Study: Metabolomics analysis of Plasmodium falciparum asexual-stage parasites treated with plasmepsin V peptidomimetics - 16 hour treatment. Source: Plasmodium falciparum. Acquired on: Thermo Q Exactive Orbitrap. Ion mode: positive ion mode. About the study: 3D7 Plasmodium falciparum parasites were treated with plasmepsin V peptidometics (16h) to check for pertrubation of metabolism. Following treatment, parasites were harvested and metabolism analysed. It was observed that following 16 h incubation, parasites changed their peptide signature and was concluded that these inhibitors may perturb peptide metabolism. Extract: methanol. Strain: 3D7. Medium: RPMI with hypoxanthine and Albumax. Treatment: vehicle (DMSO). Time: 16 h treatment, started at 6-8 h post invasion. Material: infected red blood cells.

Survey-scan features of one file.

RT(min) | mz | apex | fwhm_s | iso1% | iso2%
13.04 | 117.054 | 1.3e5 | 27 | - | -
13.04 | 203.102 | 5.1e4 | 14 | - | -
13.06 | 340.192 | 6.2e4 | 11 | - | -
13.06 | 285.241 | 5.6e4 | 9 | - | -
13.06 | 178.071 | 5.4e4 | 10 | - | -
13.06 | 227.199 | 5.4e4 | 6 | - | -
13.06 | 246.108 | 4.8e4 | 8 | - | -
13.06 | 227.138 | 4.6e4 | 15 | - | -
13.06 | 168.069 | 3.9e4 | 8 | - | -
13.06 | 96.957 | 3.8e4 | 10 | - | -
13.08 | 212.062 | 9.3e4 | 14 | - | -
13.08 | 296.917 | 3.8e4 | 9 | - | -
13.09 | 366.134 | 1.6e5 | 30 | 19 | -
13.11 | 314.084 | 4.4e5 | 16 | - | -
13.11 | 401.176 | 2.6e5 | 14 | 14 | -
13.11 | 290.134 | 1.3e5 | 13 | - | -
13.11 | 222.097 | 1.1e5 | 17 | - | -
13.11 | 99.044 | 9.6e4 | 11 | - | -
13.11 | 204.086 | 9.5e4 | 21 | - | -
13.11 | 212.134 | 9.2e4 | 8 | - | -
13.11 | 340.338 | 7.1e4 | 7 | - | -
13.11 | 238.092 | 6.9e4 | 10 | - | -
13.11 | 429.207 | 6.9e4 | 14 | - | -
13.11 | 246.133 | 5.8e4 | 19 | - | -
13.11 | 340.293 | 5.5e4 | 12 | - | -
13.11 | 284.867 | 4.8e4 | 16 | - | -
13.11 | 453.465 | 4.3e4 | 4 | - | -
13.11 | 280.162 | 3.8e4 | 23 | - | -
13.12 | 340.203 | 6.0e4 | 17 | - | -
13.12 | 168.049 | 4.2e4 | 11 | - | -
13.12 | 190.107 | 4.0e4 | 18 | - | -
13.12 | 224.101 | 3.6e4 | 10 | - | -
13.14 | 292.102 | 3.4e5 | 16 | - | -
13.14 | 224.113 | 1.5e5 | 16 | - | -
13.14 | 336.066 | 9.8e4 | 14 | - | -
13.14 | 188.035 | 6.7e4 | 5 | - | -
13.14 | 241.129 | 4.0e4 | 7 | - | -
13.14 | 289.048 | 3.9e4 | 11 | - | -
13.16 | 212.128 | 9.1e4 | 9 | - | -
13.16 | 352.039 | 7.1e4 | 14 | - | -
13.16 | 387.248 | 3.8e4 | 5 | - | -
13.17 | 309.129 | 1.0e5 | 14 | - | -
13.17 | 176.092 | 8.4e4 | 13 | - | -
13.17 | 315.087 | 6.8e4 | 15 | - | -
13.17 | 229.093 | 5.7e4 | 12 | - | -
13.19 | 189.123 | 2.0e5 | 18 | 10 | -
13.21 | 330.058 | 2.5e5 | 13 | 13 | -
13.21 | 267.049 | 9.2e4 | 13 | - | -
13.21 | 204.009 | 8.4e4 | 14 | - | -
13.22 | 144.927 | 2.7e5 | 26 | - | -
13.22 | 218.895 | 7.3e4 | 19 | - | -
13.22 | 163.075 | 4.7e4 | 8 | - | -
13.22 | 354.096 | 4.4e4 | 10 | - | -
13.22 | 172.097 | 4.1e4 | 14 | - | -
13.22 | 310.242 | 3.9e4 | 9 | - | -
13.22 | 293.106 | 3.8e4 | 14 | - | -
13.24 | 178.903 | 7.6e4 | 24 | - | -
13.24 | 151.032 | 3.7e4 | 9 | - | -
13.26 | 167.034 | 2.5e5 | 38 | - | -
13.26 | 332.257 | 4.7e4 | 7 | - | -
13.26 | 414.140 | 4.3e4 | 10 | - | -
13.26 | 312.217 | 4.2e4 | 8 | - | -
13.26 | 266.865 | 4.2e4 | 10 | - | -
13.26 | 294.206 | 3.9e4 | 28 | - | -
13.27 | 130.159 | 4.1e4 | 9 | - | -
13.27 | 270.119 | 3.8e4 | 20 | - | -
13.29 | 184.920 | 9.9e4 | 23 | - | -
13.29 | 97.991 | 9.1e4 | 41 | - | -
13.31 | 259.113 | 8.3e4 | 17 | - | -
13.31 | 335.064 | 6.8e4 | 11 | - | -
13.31 | 262.085 | 6.8e4 | 19 | - | -
13.31 | 462.349 | 6.3e4 | 8 | - | -
13.31 | 162.899 | 4.4e4 | 12 | - | -
13.31 | 280.092 | 4.2e4 | 13 | - | -
13.32 | 277.089 | 2.4e5 | 17 | 11 | -
13.32 | 200.894 | 7.5e4 | 17 | - | -
13.32 | 185.044 | 5.2e4 | 7 | - | -
13.32 | 300.841 | 5.0e4 | 10 | - | -
13.34 | 145.049 | 1.1e5 | 24 | - | -
13.34 | 392.033 | 5.0e4 | 9 | - | -
13.34 | 216.867 | 3.7e4 | 13 | - | -
13.36 | 160.901 | 2.0e5 | 24 | - | -
13.36 | 221.024 | 1.1e5 | 20 | - | -
13.36 | 231.116 | 9.3e4 | 16 | - | -
13.36 | 100.112 | 9.2e4 | 17 | - | -
13.36 | 340.191 | 5.7e4 | 6 | - | -
13.36 | 226.128 | 4.7e4 | 9 | - | -
13.36 | 234.869 | 4.3e4 | 12 | - | -
13.36 | 255.026 | 3.7e4 | 14 | - | -
13.37 | 272.134 | 3.4e5 | 16 | - | -
13.37 | 212.062 | 8.1e4 | 6 | - | -
13.37 | 217.070 | 7.3e4 | 11 | - | -
13.37 | 127.039 | 6.7e4 | 12 | - | -
13.37 | 300.165 | 5.9e4 | 11 | - | -
13.37 | 177.086 | 4.9e4 | 11 | - | -
13.37 | 227.152 | 4.3e4 | 10 | - | -
13.39 | 234.096 | 4.9e4 | 15 | - | -
13.39 | 423.981 | 4.7e4 | 14 | - | -
13.39 | 302.899 | 4.2e4 | 6 | - | -
13.40 | 255.107 | 1.8e5 | 16 | - | -
13.40 | 370.049 | 1.7e5 | 23 | 12 | -
13.40 | 247.092 | 1.5e5 | 15 | - | -
13.40 | 220.029 | 9.5e4 | 19 | - | -
13.40 | 351.158 | 8.2e4 | 14 | - | -
13.40 | 497.336 | 4.2e4 | 44 | - | -
13.42 | 386.025 | 1.6e5 | 14 | - | -
13.42 | 472.376 | 9.0e4 | 37 | - | -
13.42 | 408.008 | 8.0e4 | 13 | - | -
13.42 | 285.241 | 5.4e4 | 25 | - | -
13.42 | 273.137 | 5.0e4 | 6 | - | -
13.42 | 186.123 | 4.8e4 | 7 | - | -
13.42 | 200.175 | 4.3e4 | 7 | - | -
13.44 | 559.157 | 3.8e5 | 11 | 23 | -
13.44 | 252.047 | 1.8e5 | 27 | - | -
13.44 | 708.077 | 1.2e5 | 16 | - | -
13.44 | 212.057 | 1.1e5 | 8 | - | -
13.44 | 239.139 | 1.0e5 | 17 | - | -
13.44 | 295.061 | 8.1e4 | 13 | - | -
13.44 | 342.072 | 7.0e4 | 16 | - | -
13.44 | 207.086 | 6.5e4 | 12 | - | -
13.44 | 94.929 | 5.9e4 | 18 | - | -
13.45 | 263.052 | 2.2e5 | 14 | - | -
13.45 | 294.066 | 1.2e5 | 14 | - | -
13.45 | 246.180 | 1.1e5 | 19 | - | -
13.45 | 215.042 | 6.7e4 | 5 | - | -
13.45 | 175.119 | 6.7e4 | 6 | - | -
13.45 | 247.078 | 6.4e4 | 9 | - | -
13.45 | 160.181 | 4.0e4 | 11 | - | -
13.47 | 212.122 | 8.8e4 | 25 | - | -
13.47 | 112.087 | 6.2e4 | 12 | - | -
13.47 | 247.128 | 6.2e4 | 17 | - | -
13.47 | 194.877 | 5.0e4 | 7 | - | -
13.48 | 358.046 | 4.1e5 | 11 | 17 | 12
13.48 | 461.271 | 1.6e5 | 12 | - | -
13.48 | 242.123 | 1.1e5 | 12 | - | -
13.48 | 824.007 | 1.0e5 | 7 | - | -
13.48 | 724.554 | 6.8e4 | 12 | - | -
13.48 | 365.084 | 6.0e4 | 10 | - | -
13.48 | 426.047 | 5.9e4 | 8 | - | -
13.48 | 814.684 | 5.1e4 | 14 | - | -
13.48 | 695.083 | 5.1e4 | 11 | - | -
13.50 | 705.073 | 1.4e5 | 10 | - | -
13.50 | 212.128 | 1.1e5 | 7 | - | -
13.50 | 808.035 | 5.9e4 | 7 | - | -
13.52 | 320.090 | 4.3e5 | 15 | 15 | -
13.52 | 209.068 | 1.5e5 | 15 | - | -
13.52 | 176.875 | 1.1e5 | 27 | - | -
13.52 | 462.349 | 8.3e4 | 14 | 31 | -
13.52 | 199.169 | 6.2e4 | 11 | - | -
13.53 | 244.092 | 9.9e4 | 17 | - | -
13.53 | 236.080 | 8.1e4 | 7 | - | -
13.53 | 351.535 | 4.7e4 | 8 | - | -
13.55 | 724.051 | 3.4e5 | 14 | - | -
13.55 | 732.039 | 1.7e5 | 11 | 53 | -
13.55 | 161.096 | 1.5e5 | 35 | - | -
13.55 | 97.029 | 1.4e5 | 14 | - | -
13.55 | 702.569 | 1.1e5 | 5 | - | -
13.55 | 252.144 | 1.1e5 | 16 | - | -
13.55 | 251.164 | 1.1e5 | 16 | - | -
13.55 | 1044.612 | 1.0e5 | 5 | 63 | -
13.55 | 247.140 | 9.7e4 | 12 | - | -
13.55 | 170.057 | 9.0e4 | 6 | - | -
13.55 | 343.552 | 8.8e4 | 6 | - | -
13.55 | 585.165 | 8.6e4 | 9 | - | -
13.55 | 373.232 | 8.6e4 | 12 | - | -
13.55 | 1055.608 | 8.0e4 | 5 | - | -
13.55 | 815.696 | 7.9e4 | 5 | - | -
13.55 | 813.679 | 7.7e4 | 16 | - | -
13.55 | 705.574 | 7.7e4 | 8 | - | -
13.55 | 1034.624 | 6.5e4 | 5 | - | -
13.55 | 375.198 | 6.1e4 | 10 | - | -
13.55 | 97.025 | 4.6e4 | 16 | - | -
13.56 | 703.073 | 3.3e5 | 14 | 44 | -
13.56 | 694.083 | 2.3e5 | 13 | 53 | -
13.56 | 675.104 | 1.8e5 | 11 | 46 | -
13.56 | 360.223 | 1.6e5 | 11 | - | -
13.56 | 683.592 | 1.2e5 | 10 | - | -
13.56 | 774.028 | 8.9e4 | 7 | - | -
13.56 | 383.216 | 8.1e4 | 18 | - | -
13.56 | 342.264 | 7.1e4 | 11 | - | -
13.56 | 599.401 | 6.8e4 | 13 | - | -
13.56 | 212.011 | 4.7e4 | 21 | - | -
13.56 | 665.058 | 3.9e4 | 10 | - | -
13.58 | 713.061 | 2.3e5 | 11 | 64 | -
13.58 | 251.054 | 2.0e5 | 26 | - | -
13.58 | 1025.637 | 1.2e5 | 8 | 112 | -
13.58 | 1014.645 | 1.2e5 | 10 | 122 | -
13.58 | 1033.623 | 1.1e5 | 9 | 85 | -
13.58 | 212.061 | 1.0e5 | 7 | - | -
13.58 | 1006.658 | 9.5e4 | 7 | 79 | -
13.58 | 740.528 | 6.3e4 | 10 | - | -
13.60 | 166.050 | 2.7e5 | 46 | - | -
13.60 | 334.065 | 1.9e5 | 10 | - | -
13.60 | 687.099 | 1.4e5 | 16 | - | -
13.60 | 343.306 | 1.4e5 | 8 | - | -
13.60 | 212.133 | 1.2e5 | 5 | - | -
13.60 | 547.210 | 7.7e4 | 14 | - | -
13.61 | 740.027 | 3.7e5 | 13 | 28 | 13
13.61 | 136.062 | 2.7e5 | 17 | - | -
13.61 | 683.091 | 2.6e5 | 10 | 27 | -
13.61 | 721.047 | 1.7e5 | 13 | 53 | -
13.61 | 212.078 | 1.7e5 | 16 | - | -
13.61 | 187.107 | 1.5e5 | 10 | - | -
13.61 | 205.118 | 1.1e5 | 10 | - | -
13.61 | 212.067 | 9.3e4 | 10 | - | -
13.61 | 1052.600 | 8.7e4 | 6 | 34 | -
13.61 | 725.054 | 8.7e4 | 16 | - | -
13.61 | 136.056 | 5.8e4 | 15 | - | -
13.61 | 995.666 | 5.0e4 | 7 | - | -
13.63 | 428.034 | 3.8e5 | 13 | 9 | -
13.63 | 214.118 | 3.5e5 | 14 | - | -
13.63 | 212.116 | 1.5e5 | 35 | - | -
13.63 | 188.128 | 1.1e5 | 13 | - | -
13.63 | 233.113 | 6.9e4 | 14 | - | -
13.63 | 1063.589 | 6.6e4 | 7 | - | -
13.63 | 679.570 | 3.8e4 | 20 | - | -
13.64 | 1045.116 | 7.8e4 | 8 | - | -
13.64 | 241.129 | 7.7e4 | 12 | - | -
13.64 | 250.188 | 7.3e4 | 10 | - | -
13.66 | 452.359 | 8.4e4 | 5 | - | -
13.66 | 168.069 | 3.8e4 | 25 | - | -
13.68 | 100.112 | 8.8e4 | 14 | - | -
13.68 | 88.075 | 6.8e4 | 8 | - | -
13.68 | 813.957 | 6.6e4 | 8 | - | -
13.69 | 342.608 | 9.6e4 | 10 | - | -
13.69 | 148.039 | 7.5e4 | 10 | - | -
13.69 | 212.016 | 5.3e4 | 23 | - | -
13.69 | 174.076 | 4.6e4 | 16 | - | -
13.69 | 168.076 | 4.5e4 | 24 | - | -
13.69 | 682.517 | 4.4e4 | 26 | - | -
13.69 | 131.118 | 4.4e4 | 27 | - | -
13.71 | 286.150 | 6.1e4 | 8 | - | -
13.72 | 206.071 | 3.4e5 | 15 | - | -
13.72 | 349.117 | 1.3e5 | 12 | - | -
13.72 | 214.128 | 1.1e5 | 12 | - | -
13.72 | 338.182 | 7.3e4 | 12 | - | -
13.74 | 296.065 | 1.6e5 | 10 | - | -
13.74 | 177.091 | 6.5e4 | 6 | - | -
13.74 | 130.097 | 5.7e4 | 6 | - | -
13.75 | 112.050 | 1.7e5 | 5 | - | -
13.75 | 352.116 | 8.0e4 | 7 | - | -
13.75 | 245.186 | 7.7e4 | 7 | - | -
13.75 | 300.204 | 7.3e4 | 9 | - | -
13.75 | 272.977 | 5.1e4 | 8 | - | -
13.77 | 235.021 | 2.6e5 | 13 | - | -
13.77 | 332.090 | 2.4e5 | 33 | - | -
13.77 | 309.129 | 2.2e5 | 13 | - | -
13.77 | 99.044 | 1.7e5 | 16 | - | -
13.77 | 212.057 | 1.4e5 | 8 | - | -
13.77 | 231.145 | 1.0e5 | 11 | - | -
13.77 | 284.079 | 9.1e4 | 23 | - | -
13.77 | 340.181 | 8.7e4 | 7 | - | -
13.77 | 207.072 | 7.7e4 | 5 | - | -
13.77 | 340.325 | 7.4e4 | 8 | - | -
13.77 | 456.351 | 7.1e4 | 6 | - | -
13.77 | 472.376 | 6.4e4 | 14 | - | -
13.77 | 146.081 | 4.3e4 | 30 | - | -
13.77 | 250.129 | 3.8e4 | 8 | - | -
13.79 | 258.138 | 7.8e4 | 7 | - | -
13.79 | 798.778 | 5.4e4 | 17 | - | -
13.79 | 340.314 | 4.4e4 | 16 | - | -
13.80 | 263.073 | 1.8e5 | 13 | - | -
13.80 | 219.047 | 8.0e4 | 8 | - | -
13.82 | 336.086 | 1.0e5 | 10 | - | -
13.82 | 349.766 | 8.5e4 | 7 | - | -
13.82 | 87.044 | 6.4e4 | 10 | - | -
13.82 | 183.064 | 5.9e4 | 15 | - | -
13.82 | 363.079 | 4.9e4 | 11 | - | -
13.82 | 243.118 | 4.7e4 | 10 | - | -
13.82 | 167.080 | 4.7e4 | 12 | - | -
13.83 | 179.055 | 2.5e5 | 14 | - | -
13.83 | 111.044 | 2.3e5 | 18 | - | -
13.83 | 183.069 | 1.1e5 | 14 | - | -
13.83 | 794.784 | 6.9e4 | 8 | - | -
13.83 | 130.058 | 6.4e4 | 13 | - | -
13.83 | 125.000 | 6.1e4 | 11 | - | -
13.83 | 284.221 | 6.0e4 | 11 | - | -
13.83 | 202.117 | 5.9e4 | 8 | - | -
13.83 | 133.049 | 5.4e4 | 9 | - | -
13.85 | 320.716 | 5.3e4 | 16 | - | -
13.85 | 432.056 | 5.1e4 | 5 | - | -
13.87 | 104.107 | 6.1e4 | 13 | - | -
13.87 | 490.250 | 4.7e4 | 13 | - | -
13.88 | 511.075 | 8.6e4 | 15 | - | -
13.88 | 300.204 | 8.3e4 | 8 | - | -
13.88 | 376.226 | 6.5e4 | 11 | - | -
13.88 | 549.031 | 6.3e4 | 9 | - | -
13.88 | 340.338 | 5.4e4 | 8 | - | -
13.90 | 230.113 | 4.5e5 | 18 | 11 | -
13.90 | 362.076 | 4.0e5 | 13 | - | -
13.90 | 112.050 | 3.4e5 | 16 | - | -
13.90 | 118.122 | 1.6e5 | 75 | - | -
13.90 | 289.048 | 4.9e4 | 22 | - | -
13.90 | 163.075 | 4.7e4 | 9 | - | -
13.90 | 293.997 | 4.4e4 | 9 | - | -
13.90 | 771.857 | 4.1e4 | 10 | - | -
13.91 | 174.087 | 2.3e5 | 18 | - | -
13.91 | 237.565 | 5.6e4 | 14 | - | -
13.91 | 261.144 | 5.5e4 | 11 | - | -
13.91 | 413.178 | 4.3e4 | 6 | - | -
13.93 | 237.063 | 4.0e5 | 14 | - | -
13.93 | 223.081 | 3.8e5 | 20 | 9 | -
13.93 | 375.223 | 3.0e5 | 14 | - | -
13.93 | 169.049 | 6.8e4 | 8 | - | -
13.95 | 171.149 | 1.2e5 | 92 | - | -
13.95 | 240.107 | 1.1e5 | 12 | - | -
13.95 | 227.198 | 4.5e4 | 7 | - | -
13.95 | 895.995 | 4.4e4 | 9 | - | -
13.96 | 187.060 | 1.2e5 | 11 | - | -
13.96 | 212.079 | 7.6e4 | 9 | - | -
13.96 | 151.096 | 7.3e4 | 19 | - | -
13.96 | 212.061 | 7.1e4 | 16 | - | -
13.99 | 90.055 | 3.7e5 | 4 | - | -
13.99 | 132.051 | 1.0e5 | 5 | - | -
13.99 | 247.166 | 5.4e4 | 13 | - | -
13.99 | 302.899 | 4.7e4 | 6 | - | -
13.99 | 158.154 | 4.7e4 | 9 | - | -
13.99 | 285.047 | 4.5e4 | 16 | - | -
14.01 | 247.092 | 3.5e5 | 14 | 8 | -
14.01 | 330.139 | 9.8e4 | 17 | - | -
14.01 | 707.073 | 6.9e4 | 11 | - | -
14.01 | 260.760 | 6.4e4 | 11 | - | -
14.01 | 499.057 | 6.3e4 | 7 | - | -
14.01 | 130.050 | 5.3e4 | 14 | - | -
14.02 | 338.050 | 8.0e4 | 5 | - | -
14.02 | 97.028 | 7.0e4 | 19 | - | -
14.02 | 679.570 | 3.9e4 | 16 | - | -
14.04 | 730.000 | 2.2e5 | 18 | - | -
14.04 | 734.992 | 9.3e4 | 9 | - | -
14.04 | 716.061 | 7.3e4 | 7 | - | -
14.05 | 302.565 | 9.1e4 | 10 | - | -
14.05 | 721.052 | 8.7e4 | 8 | - | -
14.05 | 264.119 | 8.1e4 | 7 | - | -
14.05 | 717.464 | 7.8e4 | 6 | - | -
14.07 | 735.992 | 4.2e5 | 22 | - | -
14.07 | 717.059 | 3.7e5 | 15 | - | -
14.07 | 227.677 | 2.5e5 | 27 | - | -
14.07 | 198.116 | 1.2e5 | 7 | - | -
14.07 | 358.979 | 4.5e4 | 16 | - | -
14.09 | 737.989 | 2.9e5 | 17 | - | -
14.09 | 277.102 | 1.8e5 | 12 | - | -
14.09 | 114.055 | 1.6e5 | 14 | - | -
14.09 | 750.927 | 1.0e5 | 14 | - | -
14.09 | 311.090 | 9.4e4 | 14 | - | -
14.09 | 351.068 | 4.2e4 | 10 | - | -
14.10 | 731.997 | 4.5e5 | 20 | - | -
14.10 | 412.138 | 1.4e5 | 12 | - | -
14.10 | 340.302 | 1.1e5 | 124 | - | -
14.12 | 258.119 | 3.7e5 | 12 | - | -
14.12 | 709.070 | 3.1e5 | 18 | - | -
14.12 | 162.076 | 1.9e5 | 10 | - | -
14.12 | 100.112 | 1.3e5 | 20 | - | -
14.12 | 233.058 | 1.1e5 | 16 | - | -
14.12 | 413.790 | 8.7e4 | 8 | - | -
14.12 | 198.122 | 8.3e4 | 6 | - | -
14.12 | 100.109 | 4.4e4 | 6 | - | -
14.13 | 127.039 | 2.1e5 | 8 | - | -
14.13 | 133.063 | 1.8e5 | 7 | - | -
14.13 | 739.986 | 1.5e5 | 16 | - | -
14.15 | 341.763 | 4.3e5 | 43 | - | -
14.15 | 163.060 | 4.0e5 | 16 | - | -
14.15 | 277.229 | 2.7e5 | 23 | - | -
14.15 | 170.021 | 1.5e5 | 6 | - | -
14.15 | 497.889 | 1.5e5 | 15 | - | -
14.15 | 349.766 | 1.4e5 | 26 | - | -
14.16 | 754.922 | 3.3e5 | 19 | - | -
14.16 | 756.920 | 2.7e5 | 18 | - | -
14.16 | 773.854 | 1.4e5 | 17 | - | -
14.18 | 179.048 | 2.0e5 | 13 | - | -
14.18 | 132.048 | 1.9e5 | 7 | - | -
14.18 | 132.446 | 8.9e4 | 19 | - | -
14.19 | 383.115 | 3.1e5 | 12 | - | -
14.19 | 495.890 | 2.3e5 | 7 | - | -
14.19 | 85.028 | 1.7e5 | 18 | - | -
14.19 | 264.149 | 1.6e5 | 6 | - | -
14.19 | 336.690 | 1.1e5 | 11 | - | -
14.21 | 200.101 | 2.6e5 | 16 | - | -
14.21 | 226.128 | 2.3e5 | 8 | - | -
14.21 | 752.925 | 2.2e5 | 22 | - | -
14.23 | 114.066 | 4.1e5 | 13 | - | -
14.23 | 421.958 | 3.9e5 | 9 | - | -
14.23 | 235.021 | 2.9e5 | 10 | - | -
14.23 | 358.244 | 2.5e5 | 12 | - | -
14.23 | 569.823 | 5.2e4 | 8 | - | -
14.24 | 343.163 | 3.8e5 | 15 | - | -
14.24 | 391.283 | 2.4e5 | 39 | - | -
14.24 | 777.849 | 1.8e5 | 11 | - | -
14.24 | 399.089 | 1.6e5 | 9 | - | -
14.24 | 115.050 | 7.4e4 | 19 | - | -
14.26 | 170.032 | 4.4e5 | 16 | - | -
14.26 | 87.079 | 3.0e5 | 14 | - | -
14.26 | 331.755 | 2.1e5 | 10 | - | -
14.27 | 384.001 | 3.3e5 | 15 | - | -
14.27 | 584.412 | 8.1e4 | 8 | - | -
14.27 | 300.128 | 8.1e4 | 6 | - | -
14.27 | 92.045 | 4.8e4 | 22 | - | -
14.29 | 775.851 | 2.1e5 | 12 | - | -
14.29 | 798.776 | 1.6e5 | 7 | - | -
14.29 | 819.707 | 8.9e4 | 9 | - | -
14.30 | 331.253 | 4.6e5 | 63 | - | -
